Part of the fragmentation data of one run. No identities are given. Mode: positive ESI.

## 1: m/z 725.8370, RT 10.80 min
M/Z  I(rel)
87.042  8
117.090  10
175.130  6
186.125  6
200.125  3
215.145  4
233.182  5
345.228  3
685.434  21
686.431  10
722.520  3
723.161  8
723.502  8
723.838  9
723.995  7
724.183  9
724.260  3
725.829  100

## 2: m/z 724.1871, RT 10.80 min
M/Z  I(rel)
81.030  18
87.044  45
99.079  17
175.128  16
186.126  30
203.133  15
228.819  20
233.182  15
267.175  28
337.097  15
438.291  15
503.319  14
685.432  100
686.445  29
707.448  14
721.449  14
722.185  14
722.504  15

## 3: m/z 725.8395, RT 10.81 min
M/Z  I(rel)
117.091  5
175.133  3
186.126  4
215.149  4
229.142  4
233.176  4
244.169  3
679.463  3
685.437  16
686.434  10
719.521  3
723.167  9
723.499  8
723.840  13
724.004  3
724.180  11
724.254  6
725.832  100

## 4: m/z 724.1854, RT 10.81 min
M/Z  I(rel)
81.030  10
87.043  28
117.091  16
118.093  10
175.136  14
186.126  14
233.174  17
640.422  17
641.966  13
685.433  100
686.438  45
709.487  15
718.507  10
721.510  25
722.513  20
724.184  29

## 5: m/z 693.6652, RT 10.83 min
M/Z  I(rel)
87.043  20
101.071  65
186.121  7
258.161  8
274.193  10
284.870  8
308.210  7
311.315  13
379.151  7
407.354  7
559.521  9
594.599  7
690.441  32
690.970  7
691.376  7
691.460  100
691.933  8
692.101  9

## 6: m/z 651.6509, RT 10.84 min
M/Z  I(rel)
337.105  100
338.108  24
648.117  6
648.435  15
649.433  6

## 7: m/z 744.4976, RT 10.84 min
M/Z  I(rel)
87.045  46
158.960  16
227.957  16
252.260  17
284.709  18
352.915  18
527.606  18
656.937  16
724.812  23
725.826  44
726.173  17
740.860  18
741.492  40
742.015  16
742.496  39
742.751  16
742.838  65
744.499  100

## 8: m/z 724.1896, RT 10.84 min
M/Z  I(rel)
87.042  28
117.090  20
186.120  35
229.139  22
302.201  16
341.197  17
389.250  25
429.299  17
476.302  21
679.462  24
685.428  100
686.433  43
705.463  29
718.489  16
719.488  20
721.002  17
721.498  43
722.508  18

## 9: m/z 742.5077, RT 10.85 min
M/Z  I(rel)
117.091  29
166.129  25
200.115  23
200.136  21
226.949  21
301.206  19
302.203  19
316.213  22
503.064  21
650.436  19
669.447  21
685.424  22
725.837  19
738.959  27
739.254  22
739.510  24
740.850  23
742.514  100

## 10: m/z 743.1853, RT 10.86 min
M/Z  I(rel)
81.021  37
99.082  52
257.162  31
262.190  34
295.855  28
299.154  28
341.191  39
345.227  30
425.204  29
452.292  39
683.438  30
730.161  30
739.262  63
740.166  46
740.546  32
740.829  34
741.069  39
741.175  100

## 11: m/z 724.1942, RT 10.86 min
M/Z  I(rel)
87.042  38
117.091  30
175.134  50
203.128  17
215.147  25
244.164  27
267.176  28
291.223  22
338.105  16
670.957  23
685.434  100
686.354  21
686.445  58
706.137  21
711.997  18
718.188  21
721.503  22
722.522  27

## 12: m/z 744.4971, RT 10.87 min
M/Z  I(rel)
81.030  12
87.042  15
200.124  9
337.100  12
430.913  6
701.490  6
724.803  7
725.493  8
725.833  17
736.539  6
740.869  6
741.482  9
742.319  7
742.509  26
742.559  9
742.847  38
742.979  7
744.497  100

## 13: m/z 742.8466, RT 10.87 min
M/Z  I(rel)
87.043  41
101.068  24
197.115  27
226.950  24
258.143  25
268.975  25
351.737  24
380.263  23
441.295  23
719.851  32
724.255  24
724.813  26
725.498  27
725.830  34
738.772  24
739.255  32
740.131  25
742.840  100

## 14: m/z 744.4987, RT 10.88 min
M/Z  I(rel)
87.044  20
203.126  5
229.151  7
253.115  3
291.215  4
296.197  4
315.204  4
337.108  4
615.591  6
725.141  7
725.830  8
726.169  6
726.842  3
741.505  8
742.513  26
742.581  4
742.848  14
744.501  100

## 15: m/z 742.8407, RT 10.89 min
M/Z  I(rel)
87.043  57
90.975  36
99.084  27
175.137  20
187.120  16
244.174  15
296.098  17
342.219  17
576.929  17
701.467  20
713.482  16
725.501  37
739.407  15
739.490  16
739.527  39
740.275  17
741.181  34
742.849  100

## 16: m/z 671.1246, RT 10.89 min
M/Z  I(rel)
90.976  10
158.965  17
177.134  16
215.123  13
257.069  11
283.271  11
293.705  13
365.142  12
646.936  26
667.451  31
667.665  11
667.771  14
668.120  13
668.451  17
669.150  13
669.325  18
669.424  100
671.122  54

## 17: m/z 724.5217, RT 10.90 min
M/Z  I(rel)
87.044  34
117.091  33
186.126  17
203.135  18
215.149  32
258.163  18
389.258  16
437.279  16
447.293  26
487.338  16
505.321  16
685.436  100
686.442  66
686.653  16
721.510  18
721.548  26
722.511  16
724.521  40

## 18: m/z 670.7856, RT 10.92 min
M/Z  I(rel)
87.047  23
177.122  13
206.111  12
226.948  12
311.297  14
365.146  22
371.240  20
474.242  13
628.996  12
629.179  12
646.422  16
648.454  20
666.171  20
667.451  55
667.639  18
667.792  51
669.178  23
670.788  100

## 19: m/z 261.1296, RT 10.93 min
M/Z  I(rel)
90.975  2
123.047  3
150.178  4
174.093  2
192.961  2
202.019  4
242.935  3
256.894  2
258.824  2
261.131  100

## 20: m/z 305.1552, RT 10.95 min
M/Z  I(rel)
91.039  4
91.053  7
212.236  7
247.139  3
283.019  4
303.097  4
303.136  3
303.161  4
305.156  100

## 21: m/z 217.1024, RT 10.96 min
M/Z  I(rel)
80.948  11
90.975  10
151.932  3
217.105  100

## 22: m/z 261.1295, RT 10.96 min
M/Z  I(rel)
90.976  11
187.056  3
193.011  3
195.013  3
261.129  100

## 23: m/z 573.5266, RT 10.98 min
M/Z  I(rel)
190.908  10
200.955  12
248.924  9
267.887  13
349.174  9
383.300  10
460.996  11
469.009  10
469.311  12
526.329  9
558.735  10
570.311  15
571.310  9
571.401  24
571.581  9
571.713  14
571.850  12
573.531  100

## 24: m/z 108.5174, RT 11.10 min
M/Z  I(rel)
83.993  7
85.006  9
86.004  17
87.003  100
88.005  10
95.012  13
95.981  10
96.010  66
98.014  9
99.946  13
105.015  27

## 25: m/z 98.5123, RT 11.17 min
M/Z  I(rel)
77.999  7
80.975  8
87.005  100
88.005  11
90.947  22
95.010  4
96.009  100
97.010  20

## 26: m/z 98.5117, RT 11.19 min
M/Z  I(rel)
77.998  15
86.963  5
87.003  100
87.978  6
88.003  13
90.948  5
95.011  4
96.009  100
97.010  16

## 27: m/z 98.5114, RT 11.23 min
M/Z  I(rel)
77.998  17
87.003  100
87.050  5
88.004  13
89.948  6
90.948  9
96.009  57
97.009  4

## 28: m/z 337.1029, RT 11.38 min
M/Z  I(rel)
80.972  2
98.982  3
105.035  1
215.052  1
216.895  1
291.888  1
295.899  1
296.360  1
296.905  1
303.028  2
312.839  3
314.873  3
319.176  1
319.282  2
321.400  1
330.849  17
332.880  2
337.104  100

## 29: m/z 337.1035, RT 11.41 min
M/Z  I(rel)
98.983  6
231.860  2
232.868  2
250.878  2
268.893  2
270.893  2
272.887  1
294.247  1
314.880  2
315.341  2
320.014  1
321.362  1
330.781  1
330.848  11
331.377  1
331.852  2
332.905  1
337.104  100

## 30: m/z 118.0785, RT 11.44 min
M/Z  I(rel)
75.948  79
76.930  100
105.517  64

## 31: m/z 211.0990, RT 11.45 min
M/Z  I(rel)
95.047  11
105.031  27
131.973  7
136.083  7
146.953  7
149.060  100
150.055  7
150.902  10
165.977  8
168.009  5
180.912  11
188.920  24
192.102  6
193.930  42
195.932  6
205.011  6
205.926  13
211.102  7

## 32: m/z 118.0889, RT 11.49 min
M/Z  I(rel)
76.934  9
90.946  4
94.941  10
100.016  12
112.950  6
113.962  6
115.962  4
118.087  100

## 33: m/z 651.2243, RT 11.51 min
M/Z  I(rel)
153.050  10
337.038  9
337.104  100
338.079  9
338.107  45
379.138  9
423.792  7
431.783  14
490.774  9
516.839  8
522.243  14
547.742  10
552.690  8
554.805  7
569.897  12
573.685  15
599.766  7
609.732  10

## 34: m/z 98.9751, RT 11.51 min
M/Z  I(rel)
77.996  18
87.004  54
90.946  12
96.009  100
97.012  30

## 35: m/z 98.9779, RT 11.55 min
M/Z  I(rel)
77.999  32
87.004  98
88.007  21
96.010  100

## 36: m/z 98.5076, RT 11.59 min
M/Z  I(rel)
87.004  40
96.009  100

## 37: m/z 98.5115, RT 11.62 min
M/Z  I(rel)
87.004  85
96.009  100

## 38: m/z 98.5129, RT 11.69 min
M/Z  I(rel)
77.916  16
87.005  44
96.008  100
97.005  7

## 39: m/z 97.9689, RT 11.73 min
M/Z  I(rel)
77.982  32
87.001  87
90.952  15
96.009  100

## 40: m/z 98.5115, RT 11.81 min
M/Z  I(rel)
87.004  100
96.009  41

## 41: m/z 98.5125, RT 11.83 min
M/Z  I(rel)
77.997  22
80.971  14
87.004  96
95.010  13
96.009  100
97.008  20

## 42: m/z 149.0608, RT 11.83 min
M/Z  I(rel)
77.037  1
105.034  16
149.059  100

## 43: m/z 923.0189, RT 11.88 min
M/Z  I(rel)
229.924  7
245.936  12
247.933  10
250.910  10
319.925  7
321.930  8
341.938  6
411.939  7
433.944  9
451.957  8
453.944  8
565.964  19
657.976  9
677.979  27
678.984  9
789.990  52
791.003  9
923.010  100

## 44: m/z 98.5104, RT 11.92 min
M/Z  I(rel)
87.004  100
96.008  66

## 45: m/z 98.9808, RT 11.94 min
M/Z  I(rel)
87.004  32
90.947  6
96.006  12
97.008  8
98.984  100

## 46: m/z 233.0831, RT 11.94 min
M/Z  I(rel)
76.934  9
105.017  6
105.036  14
106.038  6
133.927  6
167.074  8
170.913  7
173.996  6
174.122  11
179.000  14
186.013  7
193.930  6
201.935  10
209.063  14
211.961  10
215.021  8
218.075  7
233.080  100

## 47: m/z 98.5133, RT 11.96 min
M/Z  I(rel)
87.004  100
88.006  8
96.008  76

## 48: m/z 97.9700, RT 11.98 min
M/Z  I(rel)
78.985  100
87.005  83
96.008  64
97.968  40

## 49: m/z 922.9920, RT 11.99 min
M/Z  I(rel)
232.923  8
245.933  10
247.934  34
250.914  14
254.968  8
321.929  26
341.936  17
453.946  15
545.952  15
563.963  14
565.962  27
657.975  21
677.978  92
678.967  20
789.930  13
789.992  100
791.003  18
807.998  10

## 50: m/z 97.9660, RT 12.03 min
M/Z  I(rel)
74.951  44
80.975  61
87.005  51
95.921  71
96.007  100

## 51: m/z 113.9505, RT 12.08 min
M/Z  I(rel)
90.947  100
92.948  6
100.945  34
108.955  11

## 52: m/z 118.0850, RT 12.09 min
M/Z  I(rel)
117.957  5
118.069  13
118.086  100

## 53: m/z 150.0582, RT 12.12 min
M/Z  I(rel)
77.037  13
81.069  10
105.033  100
122.006  8
128.017  7
136.933  11
146.033  8

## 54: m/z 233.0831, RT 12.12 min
M/Z  I(rel)
95.049  15
105.034  74
148.993  18
170.916  18
179.000  21
201.926  19
202.065  24
204.983  12
208.945  16
209.064  100
209.237  15
209.947  15
210.936  15
211.942  30
212.940  16
215.034  12
217.089  15
217.957  22

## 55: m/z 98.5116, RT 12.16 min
M/Z  I(rel)
77.999  15
87.003  100
88.004  18
90.946  31
96.008  63

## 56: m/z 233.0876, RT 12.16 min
M/Z  I(rel)
105.033  88
148.979  25
149.940  45
188.915  46
197.010  31
204.923  31
208.933  57
209.064  37
209.945  29
211.946  45
215.023  28
217.104  29
218.072  100

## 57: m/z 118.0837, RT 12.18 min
M/Z  I(rel)
116.973  7
117.077  7
117.957  11
117.979  5
118.086  100

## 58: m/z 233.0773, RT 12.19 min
M/Z  I(rel)
105.028  9
154.992  7
170.914  8
179.005  7
187.019  5
188.926  7
191.935  9
197.124  13
208.890  6
209.065  13
209.939  6
210.958  6
211.944  15
215.023  6
217.092  6
219.941  5
229.943  6
233.080  100

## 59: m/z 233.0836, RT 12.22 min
M/Z  I(rel)
105.034  100
115.077  25
132.006  17
162.966  22
163.078  18
168.995  18
190.937  15
197.013  19
201.940  18
204.977  23
208.961  18
209.064  25
210.071  31
211.943  77
214.828  18
215.016  18
219.944  25
220.067  15

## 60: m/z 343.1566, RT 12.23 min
M/Z  I(rel)
105.034  42
163.075  100
164.078  17
259.923  4
260.850  4
332.001  4

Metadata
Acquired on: maXis
Sample: run type: pooled QC
Project: Danone fermentation study
